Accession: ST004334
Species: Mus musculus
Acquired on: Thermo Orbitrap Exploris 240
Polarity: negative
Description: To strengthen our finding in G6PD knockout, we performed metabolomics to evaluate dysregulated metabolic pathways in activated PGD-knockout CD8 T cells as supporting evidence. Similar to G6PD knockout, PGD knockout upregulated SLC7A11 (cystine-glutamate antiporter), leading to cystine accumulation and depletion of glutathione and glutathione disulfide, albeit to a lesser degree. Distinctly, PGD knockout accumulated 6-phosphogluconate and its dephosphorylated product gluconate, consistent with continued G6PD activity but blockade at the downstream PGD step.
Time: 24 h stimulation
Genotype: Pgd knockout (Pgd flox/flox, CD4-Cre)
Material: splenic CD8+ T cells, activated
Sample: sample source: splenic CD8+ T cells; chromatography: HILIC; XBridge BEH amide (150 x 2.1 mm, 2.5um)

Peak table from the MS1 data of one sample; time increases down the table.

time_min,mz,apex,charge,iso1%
15.74,648.474,3.6e5,-,-
15.74,209.004,3.3e5,-,-
15.74,469.051,2.9e5,-,-
15.74,955.990,2.1e5,2,88
15.74,740.980,2.0e5,-,-
15.74,880.048,1.9e5,-,-
15.74,96.758,1.8e5,-,-
15.74,521.967,1.5e5,-,-
15.74,644.974,1.4e5,-,-
15.74,682.963,1.4e5,-,-
15.74,513.988,1.2e5,-,-
15.74,492.948,1.1e5,-,-
15.74,811.979,1.1e5,-,-
15.74,723.451,9.1e4,-,-
15.74,632.991,8.7e4,-,-
15.75,688.974,7.8e5,2,50
15.75,587.476,7.6e5,-,-
15.75,658.977,5.1e5,-,-
15.75,763.462,4.0e5,2,107
15.75,70.338,3.9e5,-,-
15.75,809.023,3.0e5,2,62
15.75,636.494,2.7e5,-,-
15.75,961.049,2.6e5,-,-
15.75,659.002,2.4e5,-,-
15.75,412.991,2.3e5,-,-
15.75,76.256,2.2e5,-,-
15.75,171.027,2.0e5,-,-
15.75,541.966,2.0e5,-,-
15.75,656.956,1.9e5,-,-
15.75,562.970,1.8e5,-,-
15.75,73.030,1.4e5,-,-
15.75,727.963,9.8e4,-,-
15.75,604.015,9.2e4,-,-
15.75,642.981,8.0e4,-,-
15.75,117.259,7.6e4,-,-
15.75,227.202,7.0e4,-,-
15.77,884.957,7.0e5,1,65
15.77,803.963,6.6e5,2,53
15.77,387.008,5.3e5,-,-
15.77,792.483,4.5e5,-,-
15.77,768.022,4.1e5,-,-
15.77,607.473,4.0e5,-,-
15.77,733.941,3.7e5,-,-
15.77,576.999,3.4e5,-,-
15.77,914.987,3.2e5,-,-
15.77,494.995,3.1e5,-,-
15.77,782.958,2.9e5,-,-
15.77,845.466,2.8e5,-,-
15.77,73.000,2.6e5,-,-
15.77,770.977,2.6e5,2,55
15.77,850.024,2.0e5,1,46
15.77,623.970,2.0e5,-,-
15.77,511.026,1.9e5,-,-
15.77,768.522,1.9e5,-,-
15.77,566.972,1.4e5,-,-
15.77,79.450,1.4e5,-,-
15.77,500.964,1.3e5,-,-
15.77,677.495,1.2e5,-,-
15.77,619.020,1.2e5,-,-
15.77,726.977,1.0e5,-,-
15.77,670.481,9.7e4,-,-
15.77,563.956,9.7e4,-,-
15.77,628.964,9.4e4,-,-
15.78,802.954,7.6e5,-,-
15.78,879.046,7.4e5,-,-
15.78,751.482,6.1e5,-,-
15.78,860.996,5.9e5,-,-
15.78,739.502,5.1e5,-,-
15.78,575.495,4.3e5,-,-
15.78,686.018,4.0e5,-,-
15.78,780.503,4.0e5,-,-
15.78,950.929,3.5e5,-,-
15.78,833.485,3.1e5,2,51
15.78,553.012,2.6e5,-,-
15.78,582.968,2.3e5,-,-
15.78,603.972,2.3e5,-,-
15.78,874.486,2.2e5,-,-
15.78,938.948,2.2e5,-,-
15.78,944.008,2.1e5,2,69
15.78,727.521,1.8e5,-,-
15.78,927.469,1.8e5,-,-
15.78,722.963,1.7e5,-,-
15.78,686.519,1.6e5,-,-
15.78,82.112,1.5e5,-,-
15.78,898.448,1.4e5,2,60
15.78,472.037,1.3e5,-,-
15.78,756.041,1.3e5,-,-
15.78,996.991,1.3e5,2,95
15.78,604.958,1.2e5,-,-
15.78,742.458,1.1e5,-,-
15.78,745.921,1.0e5,-,-
15.78,365.963,1.0e5,-,-
15.78,864.962,8.9e4,-,-
15.78,422.967,7.5e4,-,-
15.78,897.515,6.4e4,-,-
15.80,722.461,4.3e5,-,-
15.80,897.947,3.2e5,1,25
15.80,550.949,3.1e5,-,-
15.80,967.968,2.4e5,-,-
15.80,203.082,1.9e5,-,-
